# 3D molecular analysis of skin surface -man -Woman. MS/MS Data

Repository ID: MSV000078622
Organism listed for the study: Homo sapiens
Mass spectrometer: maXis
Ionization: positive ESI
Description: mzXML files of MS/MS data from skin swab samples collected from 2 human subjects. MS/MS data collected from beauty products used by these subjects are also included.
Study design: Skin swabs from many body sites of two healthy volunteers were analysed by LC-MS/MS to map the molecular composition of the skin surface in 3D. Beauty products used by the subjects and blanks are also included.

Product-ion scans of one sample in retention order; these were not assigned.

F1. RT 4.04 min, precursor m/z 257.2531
strong (>30%): 97.108 159.138 194.910 216.201 219.131 223.045 257.250
medium (5-30%): 171.942 187.168 202.063 213.009 219.214 220.213 230.147 241.123
weak (<5%): 130.170

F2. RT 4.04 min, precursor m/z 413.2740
strong (>30%): 129.091 163.015 175.930 187.078 209.029 217.083 227.165 260.892 303.204 304.193 307.251 309.141 319.117 320.213 331.147 342.942 354.145 357.004 392.146 392.261 395.847 411.348

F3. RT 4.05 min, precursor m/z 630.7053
strong (>30%): 158.837 171.134 187.005 209.127 226.087 241.909 303.132 323.193 328.682 354.209 397.155 416.790 417.164 449.263 493.249 516.189 530.669 585.220 593.316 611.404 612.693 627.364

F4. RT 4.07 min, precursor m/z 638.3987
strong (>30%): 167.069 208.070 246.058 251.169 286.964 323.182 325.110 375.178 376.972 463.289 495.275 568.537 589.696 627.105 630.537 631.862 634.726 635.347 635.489 636.201 636.236 636.387

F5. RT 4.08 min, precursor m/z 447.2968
strong (>30%): 447.295
medium (5-30%): 141.028 142.166 151.112 186.121 213.047 229.146 240.185 323.053 331.150 335.184 357.151 365.137 374.088 387.244 408.166 430.225 444.271 444.313 444.363 444.451 445.217

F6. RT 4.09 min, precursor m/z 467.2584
strong (>30%): 137.060 165.089 167.069 180.064 193.125 209.029 210.860 268.988 273.037 298.081 318.794 353.004 379.108 384.196 431.269 465.144 465.213 467.260
medium (5-30%): 185.075 209.119 351.965 425.311

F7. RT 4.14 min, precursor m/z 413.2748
strong (>30%): 131.052 181.062 238.987 278.190 281.115 375.220 413.269
medium (5-30%): 163.078 171.108 194.130 228.029 243.061 269.014 323.225 349.249 372.208 381.249 393.215 393.246 397.168 411.239 411.344

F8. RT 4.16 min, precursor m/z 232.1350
strong (>30%): 232.133
medium (5-30%): 112.992 113.970 135.004 161.115 175.034 179.954 187.029 187.062 189.043 202.103 212.093 215.062 230.074
weak (<5%): 116.157 131.928

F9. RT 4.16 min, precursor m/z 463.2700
strong (>30%): 463.266
medium (5-30%): 111.013 141.051 188.898 195.196 210.112 225.076 238.080 252.128 267.018 307.157 331.208 353.756 363.223 365.258 368.120 370.943 407.061 409.252 437.124 461.216 461.274

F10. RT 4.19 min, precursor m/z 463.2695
strong (>30%): 463.268
medium (5-30%): 97.065 124.077 180.058 182.902 184.951 196.870 215.129 235.100 289.125 295.158 315.018 352.989 387.143 400.242 407.114 409.240 415.313 445.242 454.143 461.073 461.273

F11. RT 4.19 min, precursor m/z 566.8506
strong (>30%): 177.054 188.100 219.096 221.085 267.275 295.175 305.144 309.188 317.137 350.709 355.112 358.156 412.087 435.279 436.263 448.112 501.160 522.155 530.289 559.742 564.937 565.098

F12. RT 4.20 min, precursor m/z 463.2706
strong (>30%): 461.281 463.270
medium (5-30%): 123.079 135.117 156.890 183.048 228.129 229.149 238.013 315.085 320.152 351.219 355.074 369.270 375.275 375.876 427.230 434.897 443.177 444.209 445.246 447.233

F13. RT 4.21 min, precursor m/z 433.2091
strong (>30%): 433.209
medium (5-30%): 91.117 93.069 99.042 123.084 127.076 156.071 173.079 181.053 214.969 225.071 227.135 251.122 284.307 329.137 368.972 369.236 379.329 405.157 413.223 431.216 431.290

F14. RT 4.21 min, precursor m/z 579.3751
strong (>30%): 579.368
medium (5-30%): 133.085 146.098 153.122 162.061 163.117 167.077 181.048 197.138 209.064 213.120 218.081 260.192 279.224 288.202 293.189 303.018 384.079 393.223 445.274 477.243 576.326

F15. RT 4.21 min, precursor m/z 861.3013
strong (>30%): 175.042 175.070 209.076 248.019 265.103 412.956 449.154 486.257 581.218 600.735 622.211 664.725 714.407 811.133 813.276 819.707 841.059 842.283 844.120 854.628 861.292
medium (5-30%): 421.156

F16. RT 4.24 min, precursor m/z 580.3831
strong (>30%): 163.076 207.069 251.074 273.823 340.132 363.162 395.273 401.018 409.220 421.258 439.907 465.291 468.166 486.651 490.861 500.247 514.188 518.515 527.018 563.264 577.351 578.325

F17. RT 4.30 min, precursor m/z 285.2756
strong (>30%): 107.073 117.090 131.004 221.038 252.239 283.318 285.278
medium (5-30%): 110.073 203.051 210.921 215.205 223.131 226.104 229.215 244.988 247.086 253.280 269.213 270.246 281.095 283.204 283.261

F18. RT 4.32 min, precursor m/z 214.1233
strong (>30%): 152.981 164.101 187.116 197.155 205.092

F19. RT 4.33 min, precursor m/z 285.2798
strong (>30%): 285.276
medium (5-30%): 115.026 117.107 186.181 189.067 193.995 195.001 212.009 222.223 227.201 230.748 231.147 239.021 244.111 247.042 250.216 252.229 258.986 276.100 283.047 283.144 283.241

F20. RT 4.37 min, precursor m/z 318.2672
strong (>30%): 200.170 201.055 230.993 235.136 243.015 270.112 318.263
medium (5-30%): 85.001 199.171 206.011 227.936 240.935 256.963 285.186 303.225 309.305 316.181

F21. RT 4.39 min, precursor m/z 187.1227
strong (>30%): 187.120
medium (5-30%): 89.943 110.965 125.130 125.986 143.980 145.102 145.186 145.925 147.944 147.975 163.114 165.023 165.071 166.958 185.080 185.106
weak (<5%): 128.092 129.073 149.823 151.107 170.959

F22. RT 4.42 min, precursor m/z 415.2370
strong (>30%): 413.261 415.234
medium (5-30%): 119.090 143.103 191.075 196.987 207.103 214.062 222.060 227.127 235.133 253.042 272.127 274.209 297.024 297.185 302.141 303.090 318.176 325.206 332.165 353.191

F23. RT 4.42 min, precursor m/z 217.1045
strong (>30%): 217.104
medium (5-30%): 102.014 103.021 107.051 113.959 131.003 153.016 161.107 164.943 165.122 177.022 177.085 199.131 215.088
weak (<5%): 187.969

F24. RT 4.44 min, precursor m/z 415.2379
strong (>30%): 92.866 133.984 189.147 303.073 313.216 381.226 413.265 415.236
medium (5-30%): 116.039 169.053 171.104 175.074 177.057 181.045 227.129 259.214 353.202 353.251 379.108 383.358 388.263 412.920

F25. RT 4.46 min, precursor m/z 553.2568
strong (>30%): 103.070 182.059 203.066 210.115 229.917 249.900 254.053 261.078 273.064 298.342 303.118 310.139 367.208 409.229 437.345 462.176 493.177 496.973 501.539 526.502 528.984 538.011

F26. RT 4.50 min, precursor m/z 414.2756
strong (>30%): 135.002 164.921 171.074 174.792 237.111 255.225 271.999 315.127 321.036 322.975 323.193 335.940 356.997 367.216 370.016 371.238 379.259 381.214 409.035 411.343 412.342 414.271

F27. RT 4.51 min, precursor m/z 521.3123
strong (>30%): 521.312
medium (5-30%): 144.076 152.915 182.002 196.965 219.125 229.073 234.039 283.258 319.114 321.764 371.142 396.279 413.081 428.934 433.508 451.501 464.909 469.325 498.993 510.774 519.315

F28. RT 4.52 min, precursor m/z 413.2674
strong (>30%): 362.738 413.264
medium (5-30%): 148.977 221.082 226.111 255.123 255.177 277.938 280.868 302.135 324.227 337.239 369.748 371.104 375.109 375.174 375.251 377.162 379.243 397.281 411.234 411.351

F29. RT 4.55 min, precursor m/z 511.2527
strong (>30%): 175.804 197.110 207.788 265.166 287.166 508.339 509.309 509.351 511.248
medium (5-30%): 109.034 213.152 331.194 342.990 352.997 387.174 387.237 399.076 420.238 492.309 507.546 508.380 508.914

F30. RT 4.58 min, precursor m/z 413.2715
strong (>30%): 413.269
medium (5-30%): 145.047 174.114 197.124 210.092 213.094 274.031 278.984 287.139 293.172 314.128 323.891 329.075 337.941 355.235 366.659 377.304 396.286 401.736 406.720 411.235 411.301
